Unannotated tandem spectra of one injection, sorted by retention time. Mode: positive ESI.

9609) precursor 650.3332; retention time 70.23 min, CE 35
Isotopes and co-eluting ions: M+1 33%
- 633.4488/1
- 632.4410/4
- 575.5016/8
- 574.9013/2
- 521.4014/100
- 520.7814/24
- 504.3864/7
- 503.3198/3
- 465.2388/1
- 458.2141/1
- 453.3021/2
- 446.2187/5
- 429.2738/1
- 418.3580/16
- 417.6852/3
- 401.3375/9
- 383.2007/2
- 375.2029/81
- 342.3160/2
- 341.2584/14
- 333.2986/3
- 329.1946/14
- 317.1226/7
- 311.3505/2
- 307.1089/2
- 279.1793/1
- 274.1190/4
- 267.2391/1
- 251.1850/2
- 225.1365/12
- 223.0625/2
- 211.1081/2
- 209.1559/2
- 205.1549/2
- 196.9890/2
- 191.1260/5

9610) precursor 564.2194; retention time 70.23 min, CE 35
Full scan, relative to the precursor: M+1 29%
- 547.3255/5
- 546.2633/26
- 536.2793/3
- 528.4221/2
- 520.3228/5
- 518.2464/2
- 507.2943/2
- 502.3425/1
- 490.2302/14
- 489.2012/100
- 472.2370/2
- 471.2612/4
- 462.3716/3
- 461.2614/14
- 445.2867/2
- 443.3105/4
- 435.4171/2
- 420.2722/1
- 418.3161/2
- 417.2286/3
- 385.2615/19
- 384.2747/81
- 369.2646/5
- 366.3409/1
- 356.2579/2
- 351.2090/3
- 294.1829/1
- 293.1368/7
- 275.1722/2
- 274.2291/3
- 273.2474/4
- 272.2608/19
- 266.2933/4
- 255.2744/1
- 247.1623/4
- 229.2173/2

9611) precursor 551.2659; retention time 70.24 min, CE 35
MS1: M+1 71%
- 463.7966/7
- 403.4794/100
- 372.1893/10
- 308.2695/15

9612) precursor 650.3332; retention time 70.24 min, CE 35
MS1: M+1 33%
- 633.4658/2
- 632.4175/3
- 575.3128/6
- 522.2260/8
- 521.2227/100
- 519.2222/5
- 504.3356/5
- 503.5627/2
- 453.3151/2
- 446.2537/3
- 419.2847/1
- 418.1827/15
- 401.3493/6
- 383.1774/2
- 376.2988/3
- 375.2551/52
- 342.2569/2
- 341.3071/10
- 333.2432/2
- 329.2704/8
- 319.2609/1
- 317.0866/5
- 311.2139/1
- 279.1848/1
- 274.0790/3
- 271.1486/8
- 251.1139/2
- 225.1153/7
- 223.1208/2
- 211.0985/1
- 209.0757/1
- 203.0997/1
- 191.1981/2

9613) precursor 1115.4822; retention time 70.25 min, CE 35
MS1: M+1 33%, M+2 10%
- 1097.5916/100
- 1079.9537/27
- 1071.0872/27
- 1034.4977/22
- 970.0870/28
- 921.8201/44

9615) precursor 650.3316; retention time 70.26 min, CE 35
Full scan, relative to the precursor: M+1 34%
- 633.4379/1
- 632.3087/4
- 575.4321/9
- 521.2154/100
- 504.4041/6
- 503.4478/2
- 458.2046/2
- 453.2997/2
- 446.2559/4
- 429.3776/2
- 418.3117/15
- 417.6930/2
- 401.4003/6
- 400.7638/1
- 383.2784/2
- 375.2104/69
- 369.1847/1
- 342.3087/2
- 341.2126/14
- 339.3141/1
- 333.3373/3
- 329.1452/10
- 319.3640/1
- 317.1581/5
- 311.1595/3
- 307.1375/2
- 274.2750/3
- 251.1048/2
- 231.1567/1
- 225.1576/11
- 223.0635/2
- 211.0959/1
- 205.1426/2
- 203.2089/1
- 197.0975/1
- 191.1873/3

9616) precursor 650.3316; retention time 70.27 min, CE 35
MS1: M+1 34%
- 633.4180/2
- 632.4353/2
- 575.3121/7
- 522.3176/11
- 521.2165/100
- 519.1973/5
- 504.3313/4
- 503.6073/1
- 453.2610/2
- 446.2426/3
- 419.2347/2
- 418.1899/16
- 401.2474/6
- 383.2500/1
- 376.3019/5
- 375.2520/53
- 342.3486/2
- 341.2802/11
- 340.6509/1
- 333.3289/2
- 329.1671/8
- 317.1254/4
- 311.1914/1
- 274.1555/3
- 271.1314/7
- 251.1768/2
- 225.0863/7
- 205.1938/1
- 203.2381/1
- 197.0377/1
- 191.1290/2

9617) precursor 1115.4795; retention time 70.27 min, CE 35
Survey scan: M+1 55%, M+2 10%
- 1096.6304/37
- 986.6084/100
- 983.9988/41
- 920.6221/41
- 606.3836/75

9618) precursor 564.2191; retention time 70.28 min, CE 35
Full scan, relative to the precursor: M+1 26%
- 548.3490/11
- 547.2740/30
- 538.4055/3
- 537.2947/4
- 529.3425/2
- 522.4093/2
- 521.3653/5
- 509.3573/3
- 508.3147/2
- 491.2193/79
- 490.2568/100
- 489.2635/13
- 472.2446/4
- 463.3265/10
- 462.2825/14
- 461.3943/3
- 445.3400/3
- 444.2845/4
- 433.1311/4
- 419.3336/11
- 418.2678/4
- 386.3684/13
- 385.2693/75
- 384.3107/20
- 370.3275/4
- 316.2198/3
- 294.1801/3
- 293.1052/5
- 275.1849/3
- 274.1776/3
- 273.2429/12
- 272.2435/13
- 271.0916/8
- 267.2797/2
- 266.2953/2
- 247.1999/3

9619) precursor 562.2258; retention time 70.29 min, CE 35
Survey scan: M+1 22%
- 544.2924/39
- 543.3798/33
- 534.3904/4
- 528.4304/1
- 526.3350/1
- 518.3029/5
- 516.2304/3
- 505.1668/2
- 500.4391/1
- 487.1862/84
- 469.3441/1
- 459.2966/16
- 442.3453/1
- 441.3148/3
- 433.2118/3
- 418.2020/1
- 415.3487/5
- 397.2455/1
- 385.1790/2
- 384.2397/100
- 367.2479/3
- 366.1427/2
- 356.3358/4
- 349.3303/1
- 300.0633/1
- 291.0630/6
- 274.0806/1
- 273.1940/2
- 272.2069/21
- 264.1532/3
- 245.0451/3
- 199.0052/2

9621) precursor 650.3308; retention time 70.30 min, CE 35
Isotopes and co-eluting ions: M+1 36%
- 633.3451/1
- 632.4070/2
- 575.3497/8
- 522.2802/9
- 521.2368/100
- 519.2351/4
- 504.4340/5
- 458.2401/1
- 453.2777/2
- 446.2976/3
- 429.3096/1
- 418.2176/16
- 401.2277/5
- 383.2925/1
- 376.3187/4
- 375.2706/50
- 342.3152/2
- 341.3003/9
- 340.6680/1
- 333.3588/2
- 329.1519/8
- 317.2128/4
- 311.2045/1
- 274.1496/4
- 271.2061/6
- 251.1627/1
- 225.1914/6
- 223.1410/1
- 203.1236/1
- 191.1050/3

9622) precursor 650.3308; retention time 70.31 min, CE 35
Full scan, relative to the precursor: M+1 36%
- 634.3776/6
- 633.5766/4
- 577.4377/5
- 576.3132/6
- 523.2720/42
- 522.2542/100
- 521.2533/27
- 520.0282/10
- 506.3703/3
- 505.1708/6
- 446.4075/2
- 420.2814/5
- 419.2431/10
- 418.2855/5
- 403.4223/2
- 402.3013/5
- 377.3647/18
- 376.2231/48
- 375.2503/29
- 343.3093/6
- 342.2928/9
- 341.4240/7
- 334.2693/2
- 331.2688/2
- 330.2921/5
- 329.3520/5
- 319.2409/3
- 318.2077/3
- 317.0786/4
- 274.0919/4
- 272.1953/8
- 271.1523/10
- 251.9869/2
- 226.0563/4
- 225.0328/8
- 191.1062/3

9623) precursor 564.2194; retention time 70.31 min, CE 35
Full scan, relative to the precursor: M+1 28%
- 548.2863/12
- 547.2814/27
- 538.3148/4
- 537.2540/4
- 521.3487/4
- 509.3259/4
- 508.3196/2
- 496.3199/3
- 491.3710/71
- 490.2969/100
- 489.3517/15
- 472.2532/4
- 463.3024/10
- 462.2737/13
- 461.4372/4
- 445.2661/3
- 444.1864/4
- 437.2859/3
- 433.1748/5
- 419.3527/20
- 418.2942/4
- 386.2488/15
- 385.2621/74
- 384.3444/21
- 370.2479/3
- 352.2650/2
- 316.2596/2
- 294.1903/3
- 293.2041/5
- 275.1982/2
- 274.3286/3
- 273.1993/12
- 272.2191/10
- 271.2041/12
- 267.1919/2
- 247.1129/4

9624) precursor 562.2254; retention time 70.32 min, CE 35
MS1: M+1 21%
- 544.3713/35
- 543.3892/27
- 534.4682/3
- 528.3234/2
- 518.3867/5
- 516.1629/3
- 505.4250/2
- 500.4451/3
- 498.2550/1
- 488.4496/1
- 487.2883/88
- 469.4850/4
- 459.2722/14
- 443.1672/1
- 441.3979/4
- 433.3662/2
- 418.3041/1
- 415.1207/3
- 385.3144/1
- 384.3312/100
- 367.1969/3
- 366.3901/1
- 356.2443/3
- 349.1567/2
- 291.0549/5
- 273.9688/2
- 272.2475/22
- 264.1265/3
- 245.1337/3
- 229.1118/2
- 199.2442/1

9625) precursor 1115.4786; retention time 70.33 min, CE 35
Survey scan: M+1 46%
- 1086.1384/92
- 974.0015/57
- 970.4362/100
- 929.4756/57
- 881.4535/74

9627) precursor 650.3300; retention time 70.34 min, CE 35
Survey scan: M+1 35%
- 635.4744/4
- 634.3600/6
- 633.4825/4
- 577.4707/9
- 576.4179/9
- 523.3549/91
- 522.2925/100
- 521.4173/40
- 520.1923/23
- 519.2239/4
- 506.4186/4
- 505.2508/8
- 504.1011/2
- 447.1788/3
- 420.3230/10
- 419.2931/13
- 418.3428/10
- 403.3591/4
- 402.3577/6
- 401.2319/3
- 377.2065/27
- 376.2076/66
- 375.2336/36
- 343.3478/7
- 342.3231/14
- 341.2778/7
- 330.1871/6
- 329.1644/8
- 318.2421/3
- 317.1989/4
- 272.1565/17
- 271.1353/16
- 250.8624/2
- 226.2052/5
- 225.0950/10
- 199.0847/2

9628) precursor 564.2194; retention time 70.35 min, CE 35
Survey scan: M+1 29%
- 548.3173/13
- 547.2770/29
- 538.4145/4
- 537.2678/4
- 529.3624/3
- 522.4055/3
- 521.3224/4
- 509.2899/3
- 508.3163/3
- 496.3677/4
- 491.2418/82
- 490.2358/100
- 489.4407/16
- 477.3801/3
- 472.3317/4
- 463.3004/11
- 462.2715/14
- 461.2666/3
- 445.3711/3
- 444.2042/4
- 437.2872/7
- 433.1316/8
- 419.2303/47
- 386.2948/17
- 385.2728/84
- 384.2629/24
- 370.3125/4
- 369.3887/3
- 294.1495/3
- 293.2142/5
- 274.2466/3
- 273.2344/14
- 272.2219/13
- 271.1274/15
- 267.2734/3
- 247.1654/4

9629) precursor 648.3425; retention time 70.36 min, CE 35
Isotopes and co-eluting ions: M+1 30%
- 630.3052/5
- 574.5298/1
- 573.3740/13
- 519.3040/100
- 502.4187/4
- 501.2261/24
- 473.3854/1
- 451.2797/2
- 444.1409/3
- 416.2117/19
- 400.3796/2
- 399.2183/6
- 398.3299/5
- 373.2933/44
- 365.2674/1
- 351.3479/2
- 349.1064/2
- 341.3265/8
- 339.3859/2
- 337.2854/3
- 331.1982/2
- 327.1815/9
- 323.2938/3
- 317.2601/2
- 315.1420/11
- 311.1963/14
- 309.2102/2
- 305.2030/2
- 277.3002/1
- 274.1888/4
- 224.0771/2
- 223.1704/5
- 212.1446/6
- 210.0790/1
- 195.0584/1
- 191.0418/2

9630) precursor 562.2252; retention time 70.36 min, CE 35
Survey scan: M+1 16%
- 544.3735/28
- 543.4186/34
- 534.4217/3
- 530.6491/2
- 528.4855/3
- 518.2964/1
- 490.7176/1
- 487.2781/84
- 469.2824/5
- 459.3018/10
- 443.2685/3
- 441.3594/4
- 432.7954/1
- 385.4023/2
- 384.2299/100
- 372.1903/1
- 367.4326/5
- 356.3286/4
- 349.2108/2
- 338.2313/1
- 292.1268/1
- 291.0849/7
- 273.1108/1
- 272.2260/20
- 264.2479/4
- 255.1816/1
- 245.0696/4
- 244.1598/1

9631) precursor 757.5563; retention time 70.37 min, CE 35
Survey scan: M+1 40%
- 747.7569/15
- 742.4465/9
- 739.4116/100
- 721.0467/18
- 713.6619/7
- 708.7777/11
- 705.2903/5
- 682.3268/11
- 679.3692/9
- 675.8764/14
- 673.2988/6
- 668.9475/6
- 666.7419/6
- 628.6369/6
- 595.2877/20
- 579.3776/11
- 575.0002/8
- 530.0211/12
- 501.0977/12
- 499.2205/9
- 479.6680/10
- 455.3295/10
- 432.9789/6
- 419.3810/6
- 399.2279/8
- 363.4280/9

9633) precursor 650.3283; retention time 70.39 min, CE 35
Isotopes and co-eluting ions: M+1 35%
- 634.3610/11
- 577.4239/11
- 576.1838/12
- 566.2598/3
- 523.3448/84
- 522.3042/100
- 521.3491/23
- 520.1225/27
- 518.9861/5
- 506.4346/6
- 505.4285/5
- 447.2036/4
- 420.3417/9
- 419.2271/18
- 418.2642/9
- 402.1774/8
- 401.1434/4
- 377.3038/28
- 376.2490/67
- 375.1307/31
- 343.3411/8
- 342.2711/14
- 334.2885/2
- 331.2565/3
- 330.1965/3
- 329.1130/8
- 318.1062/6
- 313.1177/2
- 274.1065/4
- 272.1877/14
- 271.1478/21
- 252.0272/2
- 226.1283/6
- 225.1204/7
- 205.1123/3
- 191.1380/4

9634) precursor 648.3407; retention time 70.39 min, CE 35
- 630.4183/5
- 573.3210/10
- 519.3452/100
- 502.3649/6
- 501.2284/26
- 451.3618/1
- 444.3166/1
- 427.1211/1
- 416.2902/24
- 400.4384/3
- 399.2465/4
- 398.4067/7
- 383.0450/1
- 373.2139/51
- 348.9430/2
- 341.2978/9
- 340.4095/1
- 339.3870/2
- 338.2394/2
- 337.2946/2
- 331.1907/2
- 327.1973/9
- 323.2560/2
- 317.2496/2
- 315.1768/14
- 311.1567/16
- 309.1502/2
- 305.1039/2
- 274.2374/5
- 263.1611/1
- 223.1303/6
- 221.2037/1
- 220.2021/1
- 212.1293/5
- 210.0616/2
- 191.1298/2

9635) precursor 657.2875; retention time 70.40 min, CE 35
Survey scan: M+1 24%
- 639.1998/100
- 621.3171/28
- 620.6019/3
- 603.3256/7
- 573.3760/18
- 405.2789/3
- 366.2178/3

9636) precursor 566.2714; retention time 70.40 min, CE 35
- 548.3664/13
- 547.3098/26
- 538.4308/3
- 537.4964/4
- 521.3711/3
- 496.3304/3
- 491.2468/73
- 490.2480/79
- 489.4124/14
- 477.3662/6
- 473.2501/3
- 472.3302/4
- 463.2115/10
- 462.2319/12
- 461.3902/2
- 445.3498/3
- 444.3749/4
- 437.2295/10
- 436.3771/3
- 434.1882/2
- 433.1314/9
- 419.3515/100
- 418.4863/9
- 386.2888/18
- 385.2791/79
- 384.2985/28
- 370.3445/4
- 294.1551/3
- 293.1425/6
- 275.1947/3
- 273.1808/16
- 272.1998/14
- 271.1113/17
- 267.3016/3
- 247.1250/3
- 229.0574/3

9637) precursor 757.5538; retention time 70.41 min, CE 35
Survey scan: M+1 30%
- 749.1072/42
- 741.6804/29
- 739.6141/100
- 721.6788/35
- 710.2508/52
- 702.2703/55
- 701.3926/73
- 684.4300/32
- 676.2483/50
- 673.3936/97
- 657.4546/39
- 644.4385/83
- 595.9359/55
- 590.2482/42
- 575.4168/26
- 573.6022/36
- 565.0439/35
- 560.8080/49
- 553.5450/45
- 550.7014/29
- 501.3228/74
- 479.3417/32
- 456.4305/43
- 446.2773/39
- 421.2125/39
- 419.5141/45
- 324.1258/19

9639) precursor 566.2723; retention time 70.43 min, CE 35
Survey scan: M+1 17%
- 549.4277/2
- 548.3127/11
- 547.2585/15
- 538.3146/2
- 537.2574/3
- 521.4109/2
- 491.2403/48
- 490.2386/54
- 489.4234/11
- 477.4885/5
- 476.8735/2
- 472.1561/3
- 463.2952/9
- 462.1729/10
- 445.3484/3
- 444.3183/2
- 437.1594/9
- 436.3419/2
- 434.1888/3
- 433.1707/4
- 420.2510/2
- 419.3486/100
- 418.3520/5
- 386.2814/15
- 385.3002/66
- 384.2873/20
- 370.2866/2
- 316.1673/3
- 294.2116/2
- 293.1024/6
- 275.2416/2
- 274.1307/3
- 273.2401/10
- 272.2203/11
- 271.1611/10
- 247.1034/2

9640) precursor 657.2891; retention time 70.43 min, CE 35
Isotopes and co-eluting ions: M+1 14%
- 639.2330/100
- 621.3458/30
- 620.5871/3
- 603.2837/7
- 573.3985/18
- 572.7347/2
- 405.3236/2
- 366.1956/3

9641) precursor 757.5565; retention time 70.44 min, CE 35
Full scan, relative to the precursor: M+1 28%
- 741.7039/15
- 739.2964/100
- 730.5536/9
- 722.4334/19
- 710.9046/27
- 699.5627/21
- 697.6796/18
- 695.5014/8
- 679.4466/12
- 676.3386/12
- 659.8722/18
- 653.4809/20
- 641.1979/19
- 609.4565/13
- 603.3848/12
- 586.7034/14
- 561.0494/14
- 543.3026/19
- 514.4143/8
- 505.0464/12
- 501.3530/11
- 412.7016/6

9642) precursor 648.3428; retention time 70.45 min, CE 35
- 631.6896/2
- 630.3267/8
- 573.3918/11
- 529.3058/1
- 519.3440/100
- 502.3492/8
- 501.2806/27
- 456.4361/1
- 451.2844/2
- 444.0830/3
- 432.3876/2
- 416.2928/21
- 400.2849/2
- 399.3281/7
- 398.3315/6
- 390.1783/1
- 381.2031/2
- 373.2911/43
- 351.1156/2
- 341.3785/7
- 337.3147/2
- 331.3676/2
- 327.1702/7
- 323.2374/2
- 315.0851/12
- 311.2378/21
- 309.1222/2
- 308.1069/1
- 274.2178/4
- 263.2492/2
- 223.9597/2
- 223.0952/8
- 212.1201/4
- 210.1044/2
- 203.1582/2
- 191.2361/2

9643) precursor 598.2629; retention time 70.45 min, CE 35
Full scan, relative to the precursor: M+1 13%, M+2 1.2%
- 580.4120/25
- 579.7989/10
- 566.2593/100
- 562.5049/2
- 560.7297/2
- 554.4160/10
- 552.2111/2
- 548.2507/7
- 536.1880/5
- 530.4119/3
- 524.5079/3
- 523.3700/39
- 522.5054/8
- 505.2607/7
- 504.4460/2
- 495.3687/2
- 491.3230/12
- 479.3366/8
- 477.3882/5
- 473.2781/4
- 472.1875/4
- 469.3957/31
- 463.3405/4
- 459.0936/2
- 453.4726/3
- 451.3633/12
- 447.3164/3
- 439.2081/3
- 437.3902/5
- 419.2380/4
- 418.1967/2
- 400.3928/2
- 386.2299/2
- 357.2124/4
- 356.4224/2
- 353.1918/2

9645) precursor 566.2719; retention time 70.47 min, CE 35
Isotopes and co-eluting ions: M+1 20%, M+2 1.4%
- 549.4001/2
- 548.3264/9
- 547.2476/14
- 537.2832/2
- 529.1056/2
- 521.2466/3
- 491.3252/32
- 490.2109/42
- 489.2950/8
- 477.2528/8
- 463.2624/4
- 462.2303/6
- 461.2360/2
- 444.3011/2
- 437.1486/7
- 436.3726/2
- 435.2664/1
- 434.0938/3
- 433.1726/6
- 420.2451/2
- 419.2407/100
- 417.4264/1
- 403.1638/1
- 386.2600/11
- 385.2640/50
- 384.3840/18
- 370.3355/2
- 369.4449/1
- 294.1891/2
- 293.1873/3
- 274.3417/2
- 273.1933/8
- 272.1657/10
- 271.1078/10
- 266.1065/1
- 247.0142/2

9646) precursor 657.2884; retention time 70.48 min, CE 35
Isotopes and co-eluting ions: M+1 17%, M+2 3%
- 639.1784/100
- 621.2089/26
- 603.3083/4
- 573.3093/18
- 405.3397/2
- 366.1633/3

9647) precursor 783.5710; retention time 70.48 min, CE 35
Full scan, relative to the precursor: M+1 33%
- 765.2775/100
- 764.5110/40
- 757.8984/11
- 756.2249/17
- 752.0720/15
- 748.6434/9
- 747.3525/12
- 739.4664/18
- 716.5569/8
- 707.9823/9
- 651.6859/8
- 621.5461/19
- 618.0867/9
- 611.4852/14
- 607.3148/8
- 596.5591/8
- 589.5025/11
- 552.3728/13
- 539.3732/17
- 513.6559/42
- 503.3636/8
- 453.2354/12
- 440.9553/9
- 348.0350/10

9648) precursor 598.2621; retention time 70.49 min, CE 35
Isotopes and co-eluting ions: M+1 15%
- 588.9081/2
- 580.3057/22
- 566.3927/100
- 554.2310/6
- 548.4008/3
- 539.5078/1
- 536.4445/4
- 530.3947/1
- 523.3715/13
- 522.7410/1
- 522.1104/3
- 505.1333/8
- 495.1619/2
- 491.2462/7
- 479.3196/5
- 477.3513/3
- 473.3737/3
- 472.2876/2
- 469.4011/15
- 463.2455/1
- 454.2236/1
- 451.3801/4
- 439.2498/2
- 437.2227/5
- 433.3101/2
- 419.2842/2
- 418.3084/2
- 400.3625/1
- 386.3458/2
- 365.7147/1
- 326.3050/1
- 321.1942/1
- 290.3083/2
- 255.2709/1

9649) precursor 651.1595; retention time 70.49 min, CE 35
- 632.3961/3
- 575.3800/8
- 565.1526/1
- 522.3001/7
- 521.2154/100
- 519.2584/10
- 504.2802/5
- 503.3040/2
- 453.3641/2
- 446.1115/3
- 429.3073/1
- 419.2197/1
- 418.1757/17
- 401.3163/6
- 383.2610/2
- 376.3231/3
- 375.2390/59
- 341.1839/13
- 333.2145/2
- 329.1511/11
- 319.3007/1
- 317.2274/6
- 312.1054/1
- 311.1419/2
- 285.2374/1
- 274.2045/4
- 271.0862/16
- 251.1151/2
- 237.1184/1
- 225.1770/7
- 223.1108/1
- 211.0370/1
- 209.0644/1
- 203.1916/1
- 191.1590/3

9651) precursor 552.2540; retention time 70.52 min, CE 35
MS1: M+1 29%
- 534.3370/2
- 478.2361/1
- 477.2421/7
- 424.1805/1
- 423.1358/14
- 406.3167/14
- 405.2836/100
- 310.1545/1
- 181.0892/2

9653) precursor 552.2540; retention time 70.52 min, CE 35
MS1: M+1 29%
- 535.3313/2
- 479.3577/2
- 478.2687/9
- 477.3902/2
- 425.1767/2
- 424.2050/13
- 423.3369/6
- 407.3087/16
- 406.2827/100
- 405.3993/37
- 180.9939/2

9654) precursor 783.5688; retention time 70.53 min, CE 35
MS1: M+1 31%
- 765.3040/100
- 749.2988/12
- 747.1856/41
- 737.3195/24
- 721.4958/34
- 710.0301/17
- 708.6324/18
- 651.1732/70
- 621.5117/15
- 601.4715/15
- 600.4599/18
- 557.3658/17
- 551.8011/15
- 521.5777/12
- 503.4733/28
- 498.4553/15
- 413.4293/33
- 399.0838/43
- 302.2569/23

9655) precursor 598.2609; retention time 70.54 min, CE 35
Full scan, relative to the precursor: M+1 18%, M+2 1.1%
- 581.4869/1
- 580.3057/8
- 566.3542/100
- 554.2701/2
- 548.3912/3
- 536.4861/1
- 523.3234/8
- 522.6064/2
- 505.2340/3
- 491.3044/8
- 479.2618/2
- 472.2560/1
- 469.3137/7
- 463.1269/1
- 437.2863/2

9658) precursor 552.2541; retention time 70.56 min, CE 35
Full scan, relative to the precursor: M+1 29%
- 534.2636/3
- 477.2442/9
- 423.1418/13
- 406.4044/2
- 405.3091/100
- 310.2610/1
- 274.1918/1
- 181.1539/2

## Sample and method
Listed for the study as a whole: Petroselinum crispum, blank sample
Instrument: LTQ-FT (Thermo Fisher Scientific)
Run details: tissue: root; cultivar: Paramount; organism: Petroselinum crispum; treatment: cultivation shelf grown, 34S labeled
Study: LC-MS analysis of parsley
